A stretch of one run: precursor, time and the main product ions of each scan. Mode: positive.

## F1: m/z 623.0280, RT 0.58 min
125.995 371
247.927 323
287.943 289
311.935 292
393.960 336
455.986 825
475.992 289
477.985 304
540.009 710
558.011 621
623.026 999

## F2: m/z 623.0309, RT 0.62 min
191.963 173
289.940 202
290.930 184
331.958 200
332.949 190
333.946 194
351.966 322
352.947 165
371.956 182
393.972 462
413.976 178
415.970 287
455.986 277
457.983 175
475.988 241
477.984 339
478.970 180
540.001 456
540.996 314
558.018 458
623.031 999

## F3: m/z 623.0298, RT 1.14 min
269.934 250
289.938 159
291.941 154
351.959 335
373.962 250
393.963 159
413.976 164
415.965 229
475.995 304
477.000 162
477.982 267
540.006 775
541.001 131
541.999 136
558.021 346
623.031 999

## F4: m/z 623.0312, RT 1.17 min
105.984 130
248.918 148
248.976 180
287.947 141
289.943 160
290.923 296
331.952 204
333.949 251
349.972 143
351.961 300
353.955 188
371.972 130
373.965 200
391.977 148
393.970 318
395.971 144
413.973 417
415.972 297
455.984 542
457.983 177
475.992 452
477.990 667
478.985 134
540.007 999
541.009 195
558.017 519
602.022 126
623.032 631

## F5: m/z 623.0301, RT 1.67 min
268.991 154
288.933 154
331.961 304
333.942 196
351.956 190
393.971 304
413.980 243
415.973 150
455.985 205
475.991 283
477.987 264
540.003 999
541.003 275
623.034 686

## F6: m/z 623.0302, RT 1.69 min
331.948 614
391.971 245
393.972 348
414.965 248
415.975 325
455.989 199
475.993 369
477.986 374
540.008 999
558.018 537
559.018 219
623.026 991

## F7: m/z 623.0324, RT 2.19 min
204.970 240
247.936 347
269.936 332
331.949 297
351.952 240
393.978 361
455.996 462
475.987 234
477.990 367
540.007 829
540.990 292
558.020 601
623.029 999

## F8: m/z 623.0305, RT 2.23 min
212.919 180
288.926 210
289.944 195
309.948 287
351.954 289
393.974 180
413.982 175
455.982 217
476.003 287
477.990 223
540.003 600
558.022 440
559.032 195
623.024 999

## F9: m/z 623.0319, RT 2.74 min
349.959 166
351.960 380
393.972 268
413.979 205
415.977 351
416.987 188
455.987 378
477.985 273
540.003 447
541.020 238
558.020 319
623.027 999

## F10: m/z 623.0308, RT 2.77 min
125.991 320
274.935 286
287.951 385
331.958 355
351.957 435
393.973 713
455.992 999
475.990 438
477.989 404
539.998 637
541.005 316
558.017 469
623.033 991

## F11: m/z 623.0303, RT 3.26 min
289.939 246
331.969 287
333.952 205
393.965 350
413.983 479
475.993 550
477.989 230
540.001 782
558.009 279
623.031 999

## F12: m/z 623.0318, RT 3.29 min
311.948 226
329.961 241
331.953 365
393.971 629
415.981 194
455.979 333
476.003 556
477.992 351
478.999 260
540.001 527
541.000 244
542.000 283
623.031 999

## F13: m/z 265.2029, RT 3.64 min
107.084 18
110.096 26
112.115 38
119.085 21
126.092 24
127.090 22
132.082 38
140.109 16
159.118 25
161.130 34
163.112 26
171.117 17
176.139 18
197.131 16
198.156 226
205.161 32
206.171 36
207.162 110
208.165 19
214.168 17
228.171 19
235.173 126
242.194 20
244.179 466
245.180 26
247.101 16
256.198 94
265.204 999

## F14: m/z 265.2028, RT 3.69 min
112.113 28
121.102 20
123.081 16
126.091 18
143.090 26
146.059 49
150.128 16
159.090 54
159.116 16
184.156 16
188.071 46
197.134 17
198.155 138
201.102 52
205.160 17
206.099 15
206.169 34
207.161 61
214.168 32
229.177 15
235.173 173
236.174 17
244.178 477
245.180 35
247.104 23
248.110 16
256.197 28
265.203 999

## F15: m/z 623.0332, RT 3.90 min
291.939 676
329.965 748
331.947 455
393.964 604
413.978 903
475.995 897
477.987 819
540.000 999
558.020 502
623.032 862

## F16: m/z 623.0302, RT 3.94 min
287.946 210
455.993 391
475.987 243
540.003 564
558.006 334
623.033 999

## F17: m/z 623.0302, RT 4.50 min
269.940 355
289.947 307
331.953 458
393.973 626
415.960 340
475.995 333
477.986 337
540.005 589
541.019 289
558.015 373
623.030 999

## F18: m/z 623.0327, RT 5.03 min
289.940 445
311.954 596
331.958 393
351.960 544
392.851 365
393.965 402
413.977 497
415.964 610
415.992 899
455.985 469
457.989 417
476.005 421
477.996 852
540.007 506
541.028 374
623.032 999

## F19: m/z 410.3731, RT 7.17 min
163.153 45
219.207 52
338.341 106
348.324 77
367.364 79
376.326 116
393.344 90
394.350 67
410.371 999

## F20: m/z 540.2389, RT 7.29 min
104.108 650
146.981 643
184.073 922
337.274 536
439.210 167
483.249 999
484.253 253

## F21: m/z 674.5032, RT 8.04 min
177.112 74
309.185 50
657.469 92
658.480 119
674.502 999

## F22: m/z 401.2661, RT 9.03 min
401.267 999

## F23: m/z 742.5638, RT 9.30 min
125.000 44
146.980 129
166.060 30
184.073 999
185.076 45
225.221 24
603.530 73
683.464 34
740.511 56
742.558 299

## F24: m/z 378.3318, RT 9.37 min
107.086 31
111.037 107
121.102 39
124.083 47
127.032 97
129.045 96
145.040 30
145.101 30
378.333 999

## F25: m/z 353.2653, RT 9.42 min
149.131 41
153.125 38
170.149 40
240.243 57
303.297 87
321.313 103
338.340 999
353.264 209

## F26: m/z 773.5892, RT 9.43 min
125.000 74
184.073 999
185.080 80
186.077 58
385.268 48
769.588 227
770.597 128
771.581 59

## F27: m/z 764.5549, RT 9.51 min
124.999 56
146.981 142
184.073 999
185.077 48
186.077 36
279.265 54
313.279 35
585.485 35
627.530 48
705.482 53
760.579 49
761.573 96
762.597 30
764.556 190

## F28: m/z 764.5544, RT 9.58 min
120.966 23
146.981 153
184.073 999
185.079 57
186.079 32
279.268 28
559.502 27
760.566 47
761.576 28
764.556 193

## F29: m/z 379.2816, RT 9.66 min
111.036 102
376.319 63
379.282 999

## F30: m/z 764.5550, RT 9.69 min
124.999 21
146.980 115
184.073 999
185.076 44
279.267 30
563.498 23
627.536 36
706.489 20
760.573 45
761.573 36
764.558 229

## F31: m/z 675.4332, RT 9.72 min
124.997 29
184.074 668
185.075 36
200.949 24
349.211 999
350.214 229
373.213 25
675.442 47

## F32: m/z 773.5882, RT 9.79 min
125.000 51
184.073 999
185.076 95
186.074 57
769.590 161
770.589 94
771.593 94
773.587 121

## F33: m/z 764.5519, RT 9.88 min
97.066 26
125.000 78
146.981 133
166.063 24
184.072 999
185.079 28
186.078 22
279.264 46
559.497 21
563.503 26
761.565 28
764.552 157

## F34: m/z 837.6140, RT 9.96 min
146.981 56
184.072 999
185.073 103
430.919 56
651.534 70
652.589 54
833.572 101
834.589 167
835.634 89
837.616 166

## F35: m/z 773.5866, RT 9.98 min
125.000 31
126.004 23
146.984 39
166.063 47
184.073 999
185.076 106
186.077 33
769.590 80
770.592 75
771.598 25
773.586 129

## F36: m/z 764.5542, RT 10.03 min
146.983 169
166.061 41
184.073 999
185.076 54
186.072 34
279.270 43
563.512 30
577.524 41
627.524 46
705.485 26
760.568 26
761.583 30
762.529 28
762.580 28
764.561 217

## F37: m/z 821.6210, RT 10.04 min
146.982 67
184.073 999
817.586 122
818.577 127
819.591 66
821.626 253

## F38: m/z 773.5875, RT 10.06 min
125.001 72
146.984 54
166.063 22
184.073 999
185.075 164
186.076 27
769.591 176
770.592 87
771.598 53
773.590 196

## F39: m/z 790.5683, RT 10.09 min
125.000 45
146.980 224
184.072 999
185.074 62
186.077 31
585.487 23
603.529 63
604.531 60
605.541 27
607.505 68
608.503 34
731.493 62
786.589 58
787.592 24
788.534 49
790.573 313

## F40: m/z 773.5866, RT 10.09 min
125.000 62
146.980 24
184.073 999
185.074 104
186.077 26
769.589 105
770.589 69
771.584 34
773.590 117

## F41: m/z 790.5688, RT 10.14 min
125.003 31
146.982 155
147.123 29
184.073 999
185.073 48
200.947 32
279.262 27
585.516 46
586.541 30
589.518 26
603.534 162
604.532 46
605.465 30
607.505 54
612.509 25
731.488 38
780.539 33
786.594 54
787.586 35
787.650 34
788.541 94
788.686 50
790.569 394

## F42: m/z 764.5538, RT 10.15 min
98.985 39
125.002 38
146.982 97
184.073 999
185.075 104
279.261 27
280.276 26
581.499 26
585.502 27
627.535 42
705.481 36
760.578 46
761.586 51
764.553 212

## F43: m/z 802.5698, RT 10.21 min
95.085 84
125.002 102
146.980 654
184.073 999
185.074 57
313.272 71
489.235 71
601.508 120
620.512 107
621.487 65
622.494 67
623.499 260
624.508 70
747.491 129
798.594 95
799.589 78
799.653 125
800.601 135
800.640 86
802.568 358

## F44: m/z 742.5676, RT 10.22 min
124.999 22
146.981 95
184.074 999
185.075 59
603.529 23
681.477 22
740.555 99
742.567 234

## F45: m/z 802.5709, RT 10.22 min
146.982 562
164.993 52
165.173 33
184.073 999
185.073 129
186.076 35
239.239 67
293.280 78
313.271 60
599.521 39
601.518 233
619.510 44
621.473 50
622.497 42
623.501 183
624.510 51
743.498 34
744.501 48
745.486 53
747.493 94
748.501 39
798.585 145
799.592 103
799.657 61
800.576 109
800.653 113
802.576 255

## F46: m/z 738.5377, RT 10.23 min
124.997 28
137.135 35
146.981 225
184.073 999
185.072 35
279.271 31
502.320 29
535.505 80
536.511 27
537.488 64
557.485 75
559.478 50
681.476 113
734.557 25
735.560 41
738.536 155

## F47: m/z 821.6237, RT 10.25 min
125.000 62
146.981 95
148.981 38
184.073 999
185.074 97
612.532 27
635.521 31
636.489 21
759.496 27
761.531 24
817.594 119
818.600 155
819.595 76
821.625 252

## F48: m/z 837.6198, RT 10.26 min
104.108 29
125.001 29
146.981 114
147.986 34
184.073 999
185.076 72
207.996 34
365.310 38
650.528 42
652.591 36
653.544 27
653.600 25
654.552 22
777.598 34
833.585 132
834.505 26
834.595 216
835.600 102
837.620 180

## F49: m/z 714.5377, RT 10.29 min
124.999 54
184.072 999
577.514 49
655.484 30
714.538 79

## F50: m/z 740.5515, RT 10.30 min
124.999 36
146.980 78
184.073 999
535.499 65
537.487 24
559.486 26
603.538 54
738.536 35
740.554 227

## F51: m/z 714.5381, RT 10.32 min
125.002 93
184.073 999
509.483 69
577.520 149
714.534 149

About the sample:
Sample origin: Homo sapiens
Acquired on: maXis
Preparation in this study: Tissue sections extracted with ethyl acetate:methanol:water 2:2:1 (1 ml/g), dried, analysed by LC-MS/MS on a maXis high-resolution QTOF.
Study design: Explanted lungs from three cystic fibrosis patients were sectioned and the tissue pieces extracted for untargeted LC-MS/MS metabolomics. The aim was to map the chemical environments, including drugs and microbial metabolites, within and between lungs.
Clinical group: cystic fibrosis
Extract: ethyl acetate:methanol:water 2:2:1
Material: lung tissue
Study: Cystic Fibrosis Human lung tissue
Tags: cystic fibrosis, human tissue, lung
Accession: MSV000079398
